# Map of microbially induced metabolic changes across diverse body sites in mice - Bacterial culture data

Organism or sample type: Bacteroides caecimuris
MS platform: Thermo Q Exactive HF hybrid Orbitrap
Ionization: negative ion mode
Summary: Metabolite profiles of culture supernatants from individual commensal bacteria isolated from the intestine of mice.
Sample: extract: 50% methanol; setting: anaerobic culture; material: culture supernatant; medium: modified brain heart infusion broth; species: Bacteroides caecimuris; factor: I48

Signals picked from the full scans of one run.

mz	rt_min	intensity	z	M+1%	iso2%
195.810	4.17	6.6e5	-	-	-
185.056	4.22	1.3e6	1	7	1
211.071	4.22	2.9e5	1	9	-
57.975	4.23	2.2e6	1	1	6
157.900	4.23	7.4e5	1	1	4
178.880	4.24	1.0e6	1	2	45
264.828	4.24	4.6e5	-	-	-
287.835	4.24	3.6e5	1	3	15
199.880	4.24	1.5e5	-	-	-
179.055	4.25	7.8e5	-	-	-
241.822	4.25	2.9e5	-	-	-
340.186	4.25	2.7e5	1	19	-
215.032	4.25	2.4e5	1	6	-
218.816	4.25	2.3e5	-	-	-
243.819	4.25	1.9e5	-	-	-
225.061	4.25	1.9e5	-	-	-
220.813	4.26	2.0e5	-	-	-
264.071	4.29	1.5e5	-	-	-
129.055	4.32	2.6e5	1	5	-
171.946	4.33	1.6e5	-	-	-
312.093	4.34	2.8e6	1	12	3
356.120	4.34	3.6e5	1	13	-
134.047	4.34	3.1e5	1	4	-
302.065	4.34	2.9e5	1	9	29
351.104	4.34	2.7e5	1	14	-
266.088	4.34	1.8e5	1	8	-
119.976	4.36	3.4e5	1	2	-
485.238	4.36	2.3e5	1	27	4
229.082	4.38	1.4e6	1	10	1
192.033	4.43	5.6e6	1	6	5
385.073	4.43	2.6e5	-	-	-
243.061	4.43	1.6e5	1	9	-
291.957	4.43	1.6e5	1	6	-
260.020	4.43	1.5e5	1	6	3
316.897	4.43	1.5e5	1	5	65
114.055	4.44	4.5e5	1	5	-
135.031	4.45	6.1e5	1	4	-
326.171	4.46	5.9e5	1	16	-
194.102	4.47	1.9e5	1	6	-
155.873	4.50	2.1e5	-	-	-
